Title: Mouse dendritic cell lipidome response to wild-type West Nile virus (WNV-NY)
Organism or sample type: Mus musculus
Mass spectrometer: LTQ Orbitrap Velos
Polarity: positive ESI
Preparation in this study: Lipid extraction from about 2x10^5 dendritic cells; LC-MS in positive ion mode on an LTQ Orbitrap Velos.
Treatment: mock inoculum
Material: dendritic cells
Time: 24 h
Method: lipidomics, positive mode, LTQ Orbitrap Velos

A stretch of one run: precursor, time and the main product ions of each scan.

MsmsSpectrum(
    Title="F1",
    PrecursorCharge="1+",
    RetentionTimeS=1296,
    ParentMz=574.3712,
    mz=[321.264, 346.148, 347.137, 377.118, 380.381, 411.379, 427.329, 431.457, 433.224, 456.992, 487.280, 490.149, 511.445, 514.337, 515.395, 516.503, 525.186, 529.372, 532.643, 539.497, 556.271, 557.246],
    height=[61, 272, 169, 64, 82, 176, 110, 121, 163, 68, 999, 66, 499, 425, 167, 101, 65, 259, 142, 94, 287, 559]
)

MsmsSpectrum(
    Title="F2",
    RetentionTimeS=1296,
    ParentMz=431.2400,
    mz=[95.027, 98.985, 140.988, 161.074, 171.151, 172.980, 181.124, 208.955, 210.952, 225.046, 225.069, 263.049, 281.133, 318.928, 319.112, 320.923, 337.196, 343.018, 361.029, 375.108, 375.175, 413.078],
    height=[52, 635, 16, 41, 22, 13, 66, 242, 102, 143, 71, 18, 14, 24, 280, 49, 36, 16, 60, 15, 999, 48]
)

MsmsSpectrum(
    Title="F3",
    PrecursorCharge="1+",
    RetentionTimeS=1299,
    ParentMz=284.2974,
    mz=[109.138, 114.083, 129.054, 138.161, 150.913, 158.134, 163.195, 165.176, 192.039, 200.105, 203.068, 210.210, 222.978, 224.271, 240.299, 248.309, 249.259, 252.290, 266.273, 267.328, 268.303, 284.295],
    height=[97, 44, 34, 46, 46, 311, 37, 45, 302, 35, 331, 44, 88, 36, 36, 249, 280, 57, 292, 332, 38, 999]
)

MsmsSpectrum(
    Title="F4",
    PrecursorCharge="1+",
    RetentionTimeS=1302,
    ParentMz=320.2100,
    mz=[225.851, 263.049, 264.052, 302.252],
    height=[13, 295, 999, 15]
)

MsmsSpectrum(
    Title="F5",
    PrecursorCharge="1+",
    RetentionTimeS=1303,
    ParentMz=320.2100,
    mz=[121.122, 123.116, 147.053, 151.166, 163.190, 179.178, 191.120, 197.183, 207.109, 208.195, 257.250, 260.142, 263.116, 264.036, 265.089, 267.194, 285.101, 286.121, 288.286, 302.349, 303.186, 311.866],
    height=[18, 30, 13, 27, 14, 25, 20, 19, 13, 15, 32, 16, 299, 999, 31, 10, 85, 15, 13, 199, 452, 23]
)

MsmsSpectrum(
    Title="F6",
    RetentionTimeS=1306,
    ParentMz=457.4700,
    mz=[228.169, 229.165, 230.158, 267.877, 269.181, 271.227, 303.252, 357.224, 394.385, 397.457, 398.255, 399.270, 401.254, 411.401, 412.284, 413.332, 421.422, 422.421, 429.322, 439.377, 440.379, 448.337],
    height=[532, 999, 553, 28, 30, 24, 32, 37, 22, 39, 44, 32, 90, 100, 27, 48, 44, 31, 21, 267, 78, 49]
)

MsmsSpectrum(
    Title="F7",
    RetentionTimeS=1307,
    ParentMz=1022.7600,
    mz=[233.123, 291.116, 349.219, 349.843, 407.398, 465.383, 483.463, 522.745, 523.457, 581.578, 599.562, 639.582, 657.487, 697.617, 715.506, 755.085, 755.690, 773.737, 795.725, 871.703, 1004.531, 1005.730],
    height=[194, 148, 82, 21, 102, 142, 32, 19, 78, 66, 25, 37, 17, 60, 19, 19, 33, 24, 21, 16, 123, 999]
)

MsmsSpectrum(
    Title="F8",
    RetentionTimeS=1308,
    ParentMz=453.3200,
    mz=[222.981, 224.010, 265.265, 279.066, 331.132, 363.265, 365.356, 369.046, 381.249, 389.283, 397.089, 397.999, 406.809, 407.416, 408.810, 411.177, 417.493, 421.268, 425.340, 434.680, 435.377, 436.307],
    height=[155, 32, 36, 44, 35, 63, 52, 33, 112, 34, 999, 144, 34, 75, 53, 62, 61, 70, 41, 199, 651, 433]
)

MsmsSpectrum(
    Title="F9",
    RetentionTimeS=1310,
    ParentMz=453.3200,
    mz=[223.102, 241.042, 279.139, 345.182, 353.262, 363.415, 379.269, 381.336, 383.452, 389.281, 393.179, 395.263, 397.148, 398.053, 407.462, 411.221, 421.336, 425.350, 434.521, 435.359, 436.424, 437.313],
    height=[104, 34, 56, 46, 29, 73, 43, 68, 39, 50, 55, 53, 999, 160, 41, 61, 40, 33, 86, 712, 343, 60]
)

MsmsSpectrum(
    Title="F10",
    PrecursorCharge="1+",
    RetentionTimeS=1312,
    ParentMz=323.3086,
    mz=[95.086, 98.059, 109.102, 123.117, 147.082, 218.057, 255.710, 258.779, 285.766, 287.223, 300.152, 305.187, 305.251],
    height=[517, 355, 597, 596, 560, 374, 309, 329, 464, 999, 652, 333, 547]
)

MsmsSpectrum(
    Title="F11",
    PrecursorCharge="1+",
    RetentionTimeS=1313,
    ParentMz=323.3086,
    mz=[109.093, 123.156, 125.156, 135.143, 139.055, 151.038, 163.211, 182.212, 205.260, 235.223, 249.235, 253.227, 263.214, 269.108, 277.310, 278.284, 279.308, 282.302, 287.285, 291.321, 305.360, 306.167],
    height=[36, 44, 36, 44, 55, 59, 35, 37, 56, 43, 62, 107, 63, 547, 86, 409, 51, 279, 141, 48, 999, 61]
)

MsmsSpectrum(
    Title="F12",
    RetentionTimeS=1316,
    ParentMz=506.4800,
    mz=[278.265, 279.274, 338.244, 443.495, 450.303, 461.191, 462.311, 471.283, 475.142, 488.552, 489.352, 490.228],
    height=[37, 26, 11, 14, 10, 116, 19, 11, 21, 146, 999, 30]
)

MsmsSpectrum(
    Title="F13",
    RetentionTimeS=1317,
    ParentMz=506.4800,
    mz=[262.261, 279.311, 338.416, 443.308, 445.996, 449.459, 461.194, 462.117, 469.446, 471.236, 475.098, 488.439, 489.325, 490.328, 497.966],
    height=[15, 15, 14, 12, 10, 19, 167, 11, 12, 16, 22, 103, 999, 23, 12]
)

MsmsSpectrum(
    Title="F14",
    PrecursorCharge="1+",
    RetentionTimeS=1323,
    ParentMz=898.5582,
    mz=[201.125, 222.963, 271.195, 279.213, 289.295, 353.209, 371.331, 433.115, 585.995, 601.725, 616.366, 621.356, 648.306, 790.027, 805.224, 826.567, 833.529, 837.935, 842.638, 863.691, 880.540, 881.629],
    height=[27, 37, 28, 36, 43, 26, 71, 52, 72, 27, 29, 999, 54, 39, 77, 30, 39, 46, 31, 63, 160, 297]
)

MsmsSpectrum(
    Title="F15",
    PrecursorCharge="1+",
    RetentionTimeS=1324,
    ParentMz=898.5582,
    mz=[291.253, 334.096, 344.278, 365.276, 372.143, 407.478, 482.401, 518.421, 530.451, 565.401, 615.532, 621.407, 622.536, 641.026, 669.270, 749.777, 815.455, 838.637, 842.563, 880.335, 881.736, 890.474],
    height=[53, 29, 71, 37, 34, 71, 36, 35, 42, 107, 28, 999, 104, 29, 45, 30, 31, 89, 37, 136, 239, 48]
)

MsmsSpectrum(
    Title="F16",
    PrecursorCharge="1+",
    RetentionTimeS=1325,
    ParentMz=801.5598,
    mz=[203.125, 219.113, 219.881, 267.100, 417.731, 504.072, 560.411, 615.900, 651.151, 671.610, 672.576, 689.290, 716.365, 717.325, 727.543, 728.489, 743.303, 756.629, 766.698, 783.098, 784.235, 785.102],
    height=[67, 999, 25, 20, 13, 13, 24, 30, 12, 13, 16, 18, 27, 12, 12, 65, 30, 12, 14, 80, 274, 15]
)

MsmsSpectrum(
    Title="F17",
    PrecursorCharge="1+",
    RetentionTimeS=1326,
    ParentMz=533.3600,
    mz=[102.864, 112.861, 134.118, 137.182, 248.091, 375.175, 376.179, 381.991, 431.239, 432.241, 485.028, 487.895, 488.305, 529.693],
    height=[40, 43, 43, 40, 47, 458, 846, 48, 240, 999, 44, 43, 476, 50]
)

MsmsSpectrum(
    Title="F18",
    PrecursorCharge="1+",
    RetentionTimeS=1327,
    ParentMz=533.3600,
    mz=[375.191, 376.247, 431.237, 432.236, 487.347, 488.283, 489.003],
    height=[17, 14, 220, 215, 852, 999, 47]
)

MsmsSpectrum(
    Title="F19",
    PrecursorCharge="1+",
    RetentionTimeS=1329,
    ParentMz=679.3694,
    mz=[194.982, 235.110, 247.187, 402.296, 426.451, 429.193, 445.179, 451.465, 461.252, 471.512, 493.376, 597.257, 616.544, 623.241, 629.953, 633.376, 635.118, 648.048, 650.919, 657.017, 661.566, 662.438],
    height=[96, 64, 74, 196, 67, 141, 116, 74, 95, 125, 75, 91, 148, 162, 146, 77, 70, 69, 108, 78, 385, 999]
)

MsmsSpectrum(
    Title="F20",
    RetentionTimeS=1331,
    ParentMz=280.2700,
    mz=[109.108, 137.123, 142.119, 149.134, 151.151, 156.152, 163.102, 165.140, 170.167, 179.169, 182.148, 184.187, 196.242, 198.196, 210.204, 221.262, 224.190, 244.229, 245.257, 262.269, 263.241, 263.857],
    height=[17, 14, 23, 21, 20, 26, 19, 36, 27, 31, 15, 28, 15, 19, 17, 16, 19, 45, 417, 140, 999, 56]
)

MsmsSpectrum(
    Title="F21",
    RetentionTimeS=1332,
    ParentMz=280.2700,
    mz=[123.023, 128.125, 135.110, 137.145, 142.132, 149.177, 151.121, 156.151, 163.208, 165.192, 170.173, 182.168, 184.202, 196.237, 210.270, 221.237, 224.203, 244.274, 245.245, 262.259, 263.246, 263.884],
    height=[16, 17, 17, 15, 25, 20, 22, 24, 19, 38, 28, 14, 29, 15, 15, 14, 21, 37, 404, 118, 999, 58]
)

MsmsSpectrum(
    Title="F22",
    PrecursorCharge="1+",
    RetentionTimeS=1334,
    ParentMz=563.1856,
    mz=[159.064, 210.994, 215.131, 229.049, 241.168, 243.166, 271.217, 279.092, 297.098, 335.160, 343.121, 353.205, 375.137, 451.063, 475.149, 503.014, 507.132, 507.959, 531.174, 545.396, 552.034],
    height=[12, 26, 37, 23, 68, 23, 95, 46, 31, 184, 11, 133, 11, 43, 18, 11, 999, 16, 29, 27, 12]
)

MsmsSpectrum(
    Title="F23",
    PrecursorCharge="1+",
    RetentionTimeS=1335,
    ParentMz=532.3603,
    mz=[319.112, 375.175, 431.238, 487.301, 532.360],
    height=[39, 936, 999, 431, 78]
)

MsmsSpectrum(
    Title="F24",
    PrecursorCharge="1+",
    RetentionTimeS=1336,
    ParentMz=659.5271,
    mz=[172.136, 173.110, 188.166, 346.320, 353.241, 375.340, 431.445, 487.799, 488.453, 517.394, 583.458, 598.338, 601.322, 602.588, 603.364, 621.862, 624.460, 628.109, 641.659, 642.605, 650.598, 651.529],
    height=[403, 173, 93, 195, 109, 274, 83, 295, 443, 99, 89, 143, 160, 187, 177, 82, 100, 100, 339, 999, 216, 101]
)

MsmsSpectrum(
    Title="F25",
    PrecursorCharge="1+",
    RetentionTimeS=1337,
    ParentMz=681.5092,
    mz=[194.981, 282.190, 402.792, 431.365, 451.962, 487.514, 564.045, 581.109, 588.401, 605.503, 618.621, 621.364, 622.502, 625.377, 637.415, 640.134, 646.291, 653.479, 663.497, 664.426, 670.209, 673.178],
    height=[999, 100, 91, 164, 71, 115, 79, 92, 213, 128, 132, 319, 170, 103, 72, 78, 89, 79, 388, 161, 214, 82]
)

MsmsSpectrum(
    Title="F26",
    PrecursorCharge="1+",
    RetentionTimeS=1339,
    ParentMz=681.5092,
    mz=[194.997, 215.104, 231.272, 300.270, 311.345, 446.447, 452.495, 453.420, 525.415, 545.410, 557.772, 587.535, 588.429, 607.357, 618.653, 621.313, 622.396, 625.422, 634.545, 663.506, 664.388, 673.011],
    height=[999, 129, 120, 138, 145, 123, 103, 102, 218, 130, 143, 205, 185, 136, 102, 210, 167, 288, 148, 626, 541, 124]
)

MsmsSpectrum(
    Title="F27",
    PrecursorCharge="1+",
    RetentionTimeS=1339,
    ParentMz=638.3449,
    mz=[92.951, 160.992, 184.891, 239.052, 255.233, 282.122, 300.822, 311.231, 337.026, 338.028, 353.804, 393.090, 394.093, 470.127, 525.181, 526.187, 581.246, 582.251, 589.179, 608.019],
    height=[10, 12, 11, 10, 31, 13, 11, 12, 45, 23, 11, 76, 65, 17, 87, 262, 126, 999, 12, 12]
)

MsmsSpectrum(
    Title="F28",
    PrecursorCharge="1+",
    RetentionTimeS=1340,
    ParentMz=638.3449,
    mz=[255.185, 525.340, 526.399, 581.239, 582.266, 583.254, 620.446, 621.352, 629.692],
    height=[21, 12, 41, 165, 999, 70, 49, 168, 28]
)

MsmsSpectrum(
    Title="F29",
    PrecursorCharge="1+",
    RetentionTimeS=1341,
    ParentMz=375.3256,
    mz=[79.070, 93.111, 107.076, 109.071, 110.998, 117.070, 125.031, 135.012, 142.067, 152.134, 153.034, 155.054, 170.103, 171.108, 172.073, 173.137, 188.026, 216.120, 217.149, 319.076, 320.052, 358.183],
    height=[56, 109, 251, 109, 119, 53, 307, 403, 255, 54, 180, 283, 232, 92, 600, 56, 771, 130, 123, 999, 48, 115]
)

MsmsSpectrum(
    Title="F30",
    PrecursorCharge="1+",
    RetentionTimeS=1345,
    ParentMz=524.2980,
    mz=[117.026, 194.969, 210.153, 226.255, 263.281, 280.269, 295.285, 319.384, 321.316, 328.282, 413.059, 461.387, 464.246, 465.421, 469.126, 478.031, 479.533, 488.379, 489.423, 501.392, 506.319, 507.332],
    height=[38, 999, 32, 35, 37, 105, 50, 36, 40, 31, 45, 36, 31, 62, 676, 48, 41, 74, 53, 45, 379, 268]
)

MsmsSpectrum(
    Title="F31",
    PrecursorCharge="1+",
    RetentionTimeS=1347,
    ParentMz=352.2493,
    mz=[81.109, 150.118, 164.061, 165.025, 166.129, 192.198, 193.039, 194.055, 210.083, 211.096, 212.029, 238.138, 239.191, 278.177, 289.199, 306.254, 307.309, 317.179, 334.275, 335.375, 350.300],
    height=[64, 42, 81, 522, 101, 72, 416, 999, 504, 15, 17, 66, 17, 30, 14, 691, 12, 35, 155, 346, 187]
)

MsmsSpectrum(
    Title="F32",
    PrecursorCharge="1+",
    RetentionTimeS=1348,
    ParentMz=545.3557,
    mz=[193.098, 220.254, 257.192, 317.268, 338.069, 388.175, 397.285, 399.398, 410.341, 426.336, 431.448, 433.302, 434.313, 461.474, 472.972, 485.340, 488.267, 489.254, 495.509, 527.236, 528.363, 536.754],
    height=[615, 149, 278, 253, 167, 182, 193, 165, 209, 274, 219, 204, 179, 211, 142, 172, 475, 570, 135, 999, 729, 455]
)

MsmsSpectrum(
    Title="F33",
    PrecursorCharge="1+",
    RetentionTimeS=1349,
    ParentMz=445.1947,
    mz=[121.151, 159.050, 185.172, 213.159, 215.132, 223.061, 241.177, 243.154, 269.105, 271.213, 271.832, 279.133, 333.073, 335.178, 335.913, 353.175, 381.314, 389.141, 390.186, 427.430, 429.096],
    height=[12, 48, 22, 18, 144, 31, 275, 44, 13, 358, 17, 146, 174, 698, 17, 73, 14, 999, 20, 19, 120]
)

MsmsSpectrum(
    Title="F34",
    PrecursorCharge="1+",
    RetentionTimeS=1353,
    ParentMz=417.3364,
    mz=[117.011, 125.886, 147.022, 147.118, 165.032, 229.005, 305.037, 311.122, 345.707, 361.099, 398.053, 399.313, 412.738, 417.341],
    height=[999, 62, 319, 125, 248, 342, 94, 67, 56, 421, 64, 59, 66, 251]
)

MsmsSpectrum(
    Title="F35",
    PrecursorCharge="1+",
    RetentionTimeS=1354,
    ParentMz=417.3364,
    mz=[88.117, 159.164, 165.113, 215.126, 258.190, 259.166, 269.298, 279.272, 284.278, 305.131, 343.363, 345.325, 358.385, 361.128, 371.293, 372.360, 375.415, 381.371, 385.317, 387.268, 399.373, 400.408],
    height=[302, 37, 63, 39, 79, 76, 37, 62, 38, 84, 41, 125, 37, 999, 90, 54, 90, 58, 57, 248, 392, 224]
)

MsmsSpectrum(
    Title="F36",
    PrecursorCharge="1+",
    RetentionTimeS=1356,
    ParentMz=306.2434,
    mz=[95.102, 148.092, 151.146, 164.029, 179.109, 181.159, 191.143, 194.087, 201.143, 207.087, 218.258, 228.166, 236.103, 246.173, 253.174, 260.191, 261.211, 262.116, 268.213, 288.261, 289.154, 296.839],
    height=[81, 61, 193, 116, 53, 83, 64, 80, 92, 60, 50, 97, 54, 229, 67, 481, 155, 169, 134, 999, 727, 170]
)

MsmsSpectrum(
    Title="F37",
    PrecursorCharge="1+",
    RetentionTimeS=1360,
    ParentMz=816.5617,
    mz=[195.020, 309.200, 420.404, 556.373, 557.270, 573.428, 625.387, 626.770, 632.511, 663.020, 727.359, 731.839, 732.455, 754.436, 756.560, 758.311, 784.518, 788.793, 798.691, 799.513, 800.536, 803.294],
    height=[999, 226, 214, 154, 233, 360, 200, 155, 233, 148, 173, 233, 175, 221, 163, 153, 185, 244, 562, 839, 348, 157]
)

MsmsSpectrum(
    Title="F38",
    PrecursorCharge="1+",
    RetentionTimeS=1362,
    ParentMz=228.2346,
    mz=[102.109, 103.128, 121.154, 123.048, 128.163, 134.114, 136.079, 143.975, 166.135, 167.968, 170.196, 172.184, 175.134, 178.180, 185.188, 186.176, 193.212, 196.162, 200.157, 210.149, 211.177],
    height=[346, 24, 55, 70, 20, 53, 29, 132, 97, 145, 86, 45, 302, 48, 72, 168, 600, 422, 227, 440, 999]
)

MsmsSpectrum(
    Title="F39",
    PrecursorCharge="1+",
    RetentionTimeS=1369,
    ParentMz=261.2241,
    mz=[95.128, 107.147, 123.140, 131.139, 133.137, 135.102, 145.141, 147.097, 149.137, 153.097, 159.087, 161.103, 163.151, 173.062, 175.135, 177.140, 179.162, 187.119, 201.179, 215.256, 243.194, 244.008],
    height=[16, 20, 15, 15, 21, 100, 36, 45, 130, 26, 39, 61, 128, 67, 40, 71, 14, 67, 30, 25, 999, 20]
)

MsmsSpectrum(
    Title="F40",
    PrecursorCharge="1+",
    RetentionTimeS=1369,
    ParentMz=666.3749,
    mz=[213.166, 215.145, 223.054, 243.176, 271.208, 279.117, 335.180, 433.158, 453.126, 509.190, 565.253, 621.315],
    height=[13, 29, 31, 12, 64, 86, 112, 54, 63, 398, 166, 999]
)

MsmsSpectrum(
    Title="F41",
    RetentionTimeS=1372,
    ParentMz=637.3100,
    mz=[147.118, 239.048, 295.112, 337.026, 393.090, 449.152, 469.122, 525.184, 581.248, 637.311],
    height=[26, 20, 15, 104, 229, 11, 53, 407, 999, 102]
)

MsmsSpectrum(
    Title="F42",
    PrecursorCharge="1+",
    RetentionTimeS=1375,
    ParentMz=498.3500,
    mz=[104.100, 105.083, 106.112, 184.040, 185.046, 186.102, 435.348, 440.878, 443.266, 462.439, 463.387, 478.374, 480.367, 481.397],
    height=[43, 22, 10, 160, 79, 41, 15, 14, 30, 19, 16, 32, 999, 146]
)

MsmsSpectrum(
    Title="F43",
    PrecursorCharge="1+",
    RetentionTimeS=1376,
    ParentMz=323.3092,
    mz=[109.093, 135.083, 149.179, 165.082, 195.198, 211.117, 221.118, 225.139, 227.167, 231.121, 235.180, 237.256, 259.238, 261.210, 267.239, 277.296, 278.233, 279.156, 287.328, 291.233, 305.352, 306.289],
    height=[43, 51, 45, 52, 97, 100, 64, 41, 75, 41, 52, 47, 74, 50, 169, 94, 999, 57, 196, 153, 860, 70]
)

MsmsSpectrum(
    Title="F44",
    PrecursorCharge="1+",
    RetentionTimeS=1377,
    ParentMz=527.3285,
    mz=[135.010, 148.982, 163.105, 191.090, 276.034, 396.833, 398.121, 398.909, 452.463, 454.125, 454.917, 508.024, 509.511, 510.244, 511.176],
    height=[56, 28, 19, 790, 15, 13, 897, 10, 26, 752, 15, 13, 201, 999, 21]
)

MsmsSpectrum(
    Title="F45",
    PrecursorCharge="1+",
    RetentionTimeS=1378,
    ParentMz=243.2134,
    mz=[107.143, 109.146, 119.112, 123.158, 131.070, 133.060, 135.073, 145.072, 147.136, 149.177, 159.099, 161.118, 163.213, 171.138, 173.110, 175.142, 187.145, 188.006, 201.140, 211.264, 215.172, 225.266],
    height=[34, 78, 82, 45, 250, 152, 197, 330, 318, 162, 560, 522, 46, 41, 999, 200, 960, 29, 470, 30, 400, 53]
)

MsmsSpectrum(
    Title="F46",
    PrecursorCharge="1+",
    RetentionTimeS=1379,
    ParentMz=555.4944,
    mz=[243.144, 263.967, 278.234, 307.297, 328.236, 373.137, 417.296, 443.323, 455.700, 479.492, 497.347, 499.280, 500.194, 503.574, 510.496, 520.376, 521.488, 525.251, 537.558, 538.502, 540.019, 546.877],
    height=[102, 65, 364, 49, 56, 84, 82, 53, 118, 56, 86, 728, 157, 81, 53, 181, 99, 68, 379, 999, 123, 302]
)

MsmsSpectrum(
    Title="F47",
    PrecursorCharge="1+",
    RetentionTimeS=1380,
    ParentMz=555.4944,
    mz=[227.114, 271.199, 278.213, 311.265, 332.377, 353.361, 372.805, 440.314, 485.669, 492.352, 493.226, 497.384, 499.364, 503.653, 508.777, 510.214, 519.336, 520.674, 521.651, 527.386, 537.457, 538.513],
    height=[46, 54, 161, 45, 54, 46, 51, 40, 40, 40, 63, 44, 557, 48, 42, 66, 56, 80, 43, 47, 326, 999]
)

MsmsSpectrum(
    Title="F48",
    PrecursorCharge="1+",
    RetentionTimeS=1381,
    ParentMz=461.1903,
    mz=[215.117, 241.183, 271.210, 279.088, 335.176, 349.049, 377.128, 405.173, 433.205],
    height=[12, 18, 40, 22, 107, 15, 12, 112, 999]
)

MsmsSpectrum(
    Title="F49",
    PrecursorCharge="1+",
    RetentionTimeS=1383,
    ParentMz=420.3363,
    mz=[155.044, 171.112, 265.229, 266.210, 365.243, 402.427, 403.286, 404.069],
    height=[17, 373, 27, 158, 24, 75, 999, 10]
)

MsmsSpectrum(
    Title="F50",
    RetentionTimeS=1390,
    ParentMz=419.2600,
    mz=[127.137, 155.024, 239.227, 247.291, 265.210, 265.883, 275.148, 293.052, 307.117, 321.198, 335.164, 349.269, 355.281, 359.306, 363.264, 373.309, 374.218, 375.294, 383.352, 391.197, 401.251, 402.440],
    height=[18, 67, 17, 46, 999, 36, 49, 30, 27, 17, 13, 22, 17, 16, 41, 105, 16, 14, 25, 35, 231, 33]
)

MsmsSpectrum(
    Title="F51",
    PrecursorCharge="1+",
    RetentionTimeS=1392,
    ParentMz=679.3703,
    mz=[309.170, 321.165, 423.203, 458.259, 485.334, 519.258, 522.406, 591.586, 597.341, 615.302, 617.333, 619.272, 623.287, 630.656, 632.647, 635.539, 647.520, 657.028, 661.402, 662.384, 663.337, 670.471],
    height=[97, 92, 83, 70, 108, 70, 72, 82, 175, 94, 94, 142, 234, 75, 98, 185, 179, 156, 494, 999, 68, 91]
)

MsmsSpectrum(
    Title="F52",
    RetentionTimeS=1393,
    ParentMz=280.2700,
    mz=[128.117, 135.146, 137.089, 142.097, 149.097, 151.079, 156.082, 163.135, 165.122, 170.129, 179.158, 184.192, 196.137, 198.165, 210.149, 221.198, 224.190, 244.216, 245.211, 262.236, 263.208, 263.925],
    height=[16, 15, 15, 22, 17, 22, 25, 20, 39, 26, 34, 28, 14, 20, 16, 16, 18, 46, 394, 130, 999, 20]
)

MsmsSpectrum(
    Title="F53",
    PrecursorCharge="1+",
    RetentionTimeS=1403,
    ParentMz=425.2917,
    mz=[295.132, 311.234, 317.263, 339.381, 351.262, 353.191, 362.277, 365.318, 369.279, 371.121, 379.368, 383.319, 393.373, 394.110, 397.194, 407.354, 408.345],
    height=[38, 40, 51, 44, 89, 214, 50, 115, 51, 55, 125, 59, 49, 40, 59, 782, 999]
)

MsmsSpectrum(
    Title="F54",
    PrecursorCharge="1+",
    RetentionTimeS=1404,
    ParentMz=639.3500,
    mz=[127.111, 134.961, 208.056, 208.214, 264.216, 289.049, 338.034, 393.086, 394.094, 395.093, 433.154, 471.120, 472.054, 505.856, 526.184, 527.191, 530.645, 554.247, 582.252, 583.254],
    height=[21, 26, 19, 22, 20, 19, 32, 27, 73, 58, 44, 34, 20, 25, 88, 246, 23, 25, 187, 999]
)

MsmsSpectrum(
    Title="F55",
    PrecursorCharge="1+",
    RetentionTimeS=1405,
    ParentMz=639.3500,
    mz=[195.163, 294.300, 433.282, 467.361, 507.150, 526.306, 527.312, 542.165, 579.448, 582.349, 583.270, 584.219, 594.696, 595.465, 597.067, 603.224, 604.589, 618.615, 620.563, 621.461, 622.361, 623.234],
    height=[14, 15, 67, 21, 13, 24, 33, 16, 27, 240, 999, 40, 19, 12, 21, 15, 13, 12, 34, 104, 268, 17]
)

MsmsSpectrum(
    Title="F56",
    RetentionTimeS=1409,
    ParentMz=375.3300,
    mz=[263.049, 319.112, 343.230],
    height=[229, 999, 10]
)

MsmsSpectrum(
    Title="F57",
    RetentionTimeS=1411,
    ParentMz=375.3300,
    mz=[93.098, 109.140, 111.128, 125.017, 135.013, 142.070, 155.058, 170.103, 171.058, 172.115, 173.153, 188.149, 202.241, 216.157, 217.157, 261.034, 263.050, 319.098, 320.019, 357.236],
    height=[14, 18, 13, 32, 26, 38, 58, 18, 26, 135, 17, 129, 10, 46, 47, 11, 39, 999, 33, 25]
)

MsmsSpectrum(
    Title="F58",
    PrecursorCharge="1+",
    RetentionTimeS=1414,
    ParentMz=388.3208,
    mz=[197.115, 209.190, 216.011, 217.277, 271.167, 285.272, 286.178, 305.158, 317.351, 323.289, 328.023, 332.148, 343.390, 352.395, 353.343, 357.291, 359.916, 361.143, 368.452, 369.253, 371.345, 379.796],
    height=[41, 41, 36, 37, 58, 75, 62, 86, 94, 40, 242, 69, 192, 97, 54, 88, 45, 86, 39, 48, 999, 86]
)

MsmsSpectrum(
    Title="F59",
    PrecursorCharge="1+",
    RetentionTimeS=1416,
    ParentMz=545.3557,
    mz=[233.096, 283.190, 284.234, 292.883, 317.229, 320.347, 323.291, 359.188, 363.370, 401.360, 405.291, 441.280, 463.283, 464.462, 482.500, 483.274, 486.365, 489.316, 509.255, 513.456, 527.390, 528.200],
    height=[137, 234, 179, 115, 136, 140, 145, 140, 117, 189, 109, 129, 166, 128, 180, 136, 396, 283, 287, 139, 999, 337]
)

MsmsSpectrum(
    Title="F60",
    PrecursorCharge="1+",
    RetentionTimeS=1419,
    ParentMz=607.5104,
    mz=[135.004, 272.114, 273.117, 284.288, 311.344, 335.309, 336.253, 337.245, 437.257, 486.327, 494.328, 495.209, 538.053, 550.503, 551.290, 562.325, 571.461, 589.504, 591.338, 595.823, 598.901, 599.537],
    height=[109, 216, 163, 109, 99, 200, 603, 440, 100, 113, 169, 122, 127, 330, 999, 125, 126, 455, 147, 253, 799, 98]
)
